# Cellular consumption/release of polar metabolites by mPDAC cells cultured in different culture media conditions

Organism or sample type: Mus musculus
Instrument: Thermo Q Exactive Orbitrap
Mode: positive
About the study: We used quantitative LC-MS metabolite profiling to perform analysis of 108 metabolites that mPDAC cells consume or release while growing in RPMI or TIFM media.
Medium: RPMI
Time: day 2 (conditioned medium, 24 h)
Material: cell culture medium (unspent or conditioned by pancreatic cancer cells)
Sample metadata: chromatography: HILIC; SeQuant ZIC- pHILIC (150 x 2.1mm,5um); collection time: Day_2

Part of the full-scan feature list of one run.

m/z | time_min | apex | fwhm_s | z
523.456 | 12.98 | 5.0e4 | 33 | -
246.207 | 12.98 | 4.8e4 | 65 | -
144.157 | 12.98 | 4.7e4 | 28 | -
222.071 | 12.98 | 4.6e4 | 10 | -
197.556 | 12.98 | 4.4e4 | 22 | -
184.731 | 12.98 | 4.4e4 | 36 | -
120.104 | 13.00 | 5.6e5 | 16 | -
344.186 | 13.00 | 4.0e5 | 11 | -
270.204 | 13.00 | 2.6e5 | 12 | -
310.238 | 13.00 | 1.4e5 | 49 | -
212.087 | 13.00 | 1.2e5 | 12 | -
182.078 | 13.00 | 1.0e5 | 16 | -
195.088 | 13.00 | 1.0e5 | 35 | -
224.129 | 13.00 | 8.7e4 | 25 | -
349.202 | 13.00 | 6.8e4 | 7 | -
181.134 | 13.00 | 6.6e4 | 24 | -
216.327 | 13.00 | 5.8e4 | 24 | -
186.149 | 13.00 | 5.7e4 | 18 | -
198.186 | 13.00 | 5.2e4 | 8 | -
97.076 | 13.00 | 5.1e4 | 36 | -
195.060 | 13.00 | 5.0e4 | 20 | -
264.964 | 13.00 | 4.6e4 | 17 | -
137.111 | 13.02 | 5.8e5 | 23 | -
331.134 | 13.02 | 2.1e5 | 13 | -
159.536 | 13.02 | 1.3e5 | 6 | -
140.119 | 13.02 | 1.2e5 | 20 | -
356.372 | 13.02 | 9.3e4 | 58 | -
336.150 | 13.02 | 8.3e4 | 8 | -
297.021 | 13.02 | 8.0e4 | 18 | -
240.171 | 13.02 | 7.6e4 | 52 | -
151.097 | 13.02 | 7.6e4 | 80 | -
174.113 | 13.02 | 6.6e4 | 45 | -
344.229 | 13.02 | 6.6e4 | 30 | -
300.202 | 13.02 | 6.4e4 | 51 | -
159.597 | 13.02 | 6.0e4 | 26 | -
168.066 | 13.02 | 5.2e4 | 25 | -
218.212 | 13.02 | 5.2e4 | 41 | -
217.119 | 13.02 | 5.1e4 | 57 | -
226.108 | 13.02 | 4.8e4 | 53 | -
586.862 | 13.02 | 4.7e4 | 13 | -
155.079 | 13.04 | 3.6e5 | 17 | -
133.081 | 13.04 | 3.4e5 | 7 | -
133.114 | 13.04 | 1.9e5 | 16 | -
133.086 | 13.04 | 1.3e5 | 14 | -
133.120 | 13.04 | 1.3e5 | 11 | -
226.181 | 13.04 | 1.3e5 | 48 | -
177.087 | 13.04 | 1.0e5 | 17 | -
200.129 | 13.04 | 7.5e4 | 92 | -
120.084 | 13.04 | 6.2e4 | 22 | -
283.166 | 13.04 | 6.2e4 | 22 | -
177.128 | 13.04 | 5.6e4 | 17 | -
419.316 | 13.04 | 5.4e4 | 41 | -
753.791 | 13.04 | 4.9e4 | 14 | -
250.889 | 13.04 | 4.9e4 | 26 | -
469.814 | 13.04 | 4.9e4 | 23 | -
668.697 | 13.04 | 4.6e4 | 10 | -
464.246 | 13.04 | 4.5e4 | 10 | -
138.098 | 13.04 | 4.4e4 | 13 | -
232.649 | 13.04 | 4.4e4 | 25 | -
212.165 | 13.04 | 4.4e4 | 87 | -
133.106 | 13.06 | 1.7e5 | 24 | -
74.079 | 13.06 | 1.7e5 | 23 | -
138.109 | 13.06 | 1.3e5 | 12 | -
212.085 | 13.06 | 1.0e5 | 65 | -
440.386 | 13.06 | 6.2e4 | 32 | -
92.482 | 13.06 | 4.9e4 | 30 | -
208.128 | 13.06 | 4.8e4 | 54 | -
116.084 | 13.06 | 4.6e4 | 16 | -
339.346 | 13.08 | 3.7e5 | 274 | -
193.134 | 13.08 | 2.1e5 | 196 | -
139.112 | 13.08 | 1.5e5 | 22 | -
133.117 | 13.08 | 1.3e5 | 20 | -
133.087 | 13.08 | 1.3e5 | 25 | -
212.128 | 13.08 | 8.1e4 | 66 | -
167.082 | 13.08 | 6.3e4 | 20 | -
196.081 | 13.08 | 5.8e4 | 26 | -
117.068 | 13.08 | 5.0e4 | 16 | -
159.479 | 13.08 | 4.9e4 | 24 | -
224.291 | 13.08 | 4.8e4 | 7 | -
680.480 | 13.08 | 4.8e4 | 34 | -
387.311 | 13.10 | 5.6e4 | 20 | -
423.999 | 13.10 | 5.1e4 | 20 | -
202.108 | 13.10 | 4.8e4 | 25 | -
116.090 | 13.12 | 2.1e5 | 5 | -
220.134 | 13.12 | 1.2e5 | 56 | -
210.113 | 13.12 | 6.8e4 | 46 | -
416.216 | 13.12 | 6.5e4 | 24 | -
297.218 | 13.12 | 6.2e4 | 48 | -
145.986 | 13.12 | 6.1e4 | 35 | -
245.195 | 13.12 | 4.6e4 | 33 | -
125.108 | 13.12 | 4.5e4 | 11 | -
257.223 | 13.12 | 4.5e4 | 28 | -
180.045 | 13.14 | 1.0e5 | 139 | -
424.056 | 13.14 | 8.6e4 | 5 | -
239.150 | 13.14 | 6.9e4 | 7 | -
252.145 | 13.14 | 6.6e4 | 68 | -
306.182 | 13.14 | 6.3e4 | 39 | -
216.124 | 13.14 | 4.8e4 | 74 | -
259.191 | 13.16 | 6.2e4 | 54 | -
236.129 | 13.16 | 5.3e4 | 23 | -
167.118 | 13.16 | 5.3e4 | 22 | -
293.223 | 13.16 | 5.2e4 | 65 | -
424.007 | 13.16 | 5.0e4 | 14 | -
174.128 | 13.16 | 4.5e4 | 17 | -
136.105 | 13.16 | 4.3e4 | 14 | -
298.220 | 13.18 | 1.7e5 | 24 | -
133.074 | 13.18 | 9.1e4 | 6 | -
212.106 | 13.18 | 8.4e4 | 23 | -
438.380 | 13.18 | 5.7e4 | 13 | -
103.956 | 13.18 | 4.6e4 | 54 | -
310.311 | 13.20 | 1.2e5 | 70 | -
128.082 | 13.20 | 5.8e4 | 31 | -
154.123 | 13.20 | 5.1e4 | 11 | -
189.135 | 13.22 | 3.3e5 | 17 | -
139.018 | 13.24 | 1.9e5 | 180 | -
254.114 | 13.24 | 8.9e4 | 47 | -
138.092 | 13.24 | 5.3e4 | 10 | -
438.150 | 13.26 | 1.6e5 | 12 | -
332.186 | 13.26 | 1.1e5 | 37 | -
144.928 | 13.26 | 6.8e4 | 51 | -
279.160 | 13.28 | 8.1e4 | 23 | -
424.078 | 13.28 | 5.8e4 | 7 | -
104.067 | 13.28 | 4.9e4 | 27 | -
526.433 | 13.28 | 4.8e4 | 25 | -
133.093 | 13.30 | 3.0e5 | 6 | -
183.975 | 13.30 | 7.4e4 | 35 | -
164.113 | 13.30 | 5.3e4 | 29 | -
402.877 | 13.30 | 5.2e4 | 45 | -
196.159 | 13.32 | 2.2e5 | 18 | -
164.930 | 13.34 | 1.5e5 | 70 | -
144.102 | 13.34 | 5.4e4 | 76 | -
142.948 | 13.38 | 1.4e5 | 72 | -
161.129 | 13.38 | 8.5e4 | 23 | -
136.062 | 13.38 | 4.5e4 | 44 | -
320.215 | 13.40 | 1.5e5 | 46 | -
168.152 | 13.40 | 1.5e5 | 17 | -
220.926 | 13.40 | 7.1e4 | 48 | -
212.106 | 13.40 | 6.2e4 | 15 | -
424.054 | 13.40 | 5.2e4 | 8 | -
137.111 | 13.42 | 1.2e5 | 8 | -
274.937 | 13.44 | 4.5e4 | 15 | -
253.192 | 13.44 | 4.3e4 | 54 | -
203.956 | 13.48 | 5.0e4 | 71 | -
133.083 | 13.50 | 4.8e4 | 10 | -
180.087 | 13.52 | 4.8e4 | 65 | -
244.119 | 13.56 | 4.9e4 | 73 | -
297.961 | 13.58 | 4.9e4 | 50 | -
137.111 | 13.60 | 8.1e4 | 13 | -
212.106 | 13.60 | 6.3e4 | 7 | -
319.162 | 13.62 | 2.6e5 | 26 | 1
120.066 | 13.62 | 5.5e4 | 56 | -
322.911 | 13.66 | 9.6e4 | 59 | -
302.148 | 13.66 | 8.1e4 | 38 | -
261.122 | 13.74 | 4.5e5 | 42 | 1
316.189 | 13.78 | 8.2e4 | 41 | -
239.150 | 13.78 | 4.6e4 | 10 | -
128.954 | 13.80 | 5.4e5 | 87 | -
176.092 | 13.80 | 5.3e4 | 58 | -
136.107 | 13.82 | 9.8e4 | 5 | -
83.061 | 13.86 | 6.4e5 | 6 | -
250.179 | 13.88 | 4.5e4 | 57 | -
147.106 | 13.94 | 1.6e5 | 17 | -
424.082 | 13.94 | 4.9e4 | 8 | -
212.150 | 13.96 | 4.9e4 | 34 | -
147.092 | 13.96 | 4.8e4 | 6 | -
193.095 | 13.96 | 4.5e4 | 56 | -
310.202 | 13.96 | 4.5e4 | 12 | -
147.104 | 13.98 | 9.4e4 | 10 | -
147.132 | 14.00 | 1.1e5 | 6 | -
315.159 | 14.00 | 5.5e4 | 24 | -
184.109 | 14.00 | 4.7e4 | 50 | -
79.990 | 14.00 | 4.6e4 | 70 | -
147.101 | 14.03 | 9.4e4 | 16 | -
135.103 | 14.03 | 6.0e4 | 8 | -
153.127 | 14.03 | 4.5e4 | 18 | -
523.467 | 14.03 | 4.5e4 | 14 | -
74.024 | 14.03 | 4.4e4 | 13 | -
231.070 | 14.05 | 1.5e5 | 22 | -
147.123 | 14.05 | 6.6e4 | 18 | -
225.091 | 14.05 | 5.5e4 | 18 | -
250.052 | 14.05 | 5.2e4 | 28 | -
340.349 | 14.05 | 4.5e4 | 40 | -
131.083 | 14.05 | 4.4e4 | 8 | -
234.078 | 14.07 | 6.0e5 | 27 | -
358.201 | 14.07 | 5.2e5 | 13 | 1
147.119 | 14.07 | 2.9e5 | 16 | -
212.106 | 14.07 | 9.0e4 | 25 | -
364.222 | 14.07 | 7.9e4 | 12 | -
359.165 | 14.07 | 7.4e4 | 13 | -
215.095 | 14.07 | 6.9e4 | 37 | -
89.098 | 14.07 | 5.6e4 | 11 | -
297.042 | 14.07 | 5.4e4 | 16 | -
191.077 | 14.09 | 4.5e5 | 19 | 1
152.130 | 14.09 | 3.0e5 | 14 | -
169.095 | 14.09 | 2.5e5 | 16 | -
469.017 | 14.09 | 7.0e4 | 14 | -
197.097 | 14.09 | 6.6e4 | 17 | -
638.152 | 14.09 | 6.3e4 | 25 | -
189.124 | 14.09 | 5.5e4 | 75 | -
155.082 | 14.09 | 4.4e4 | 37 | -
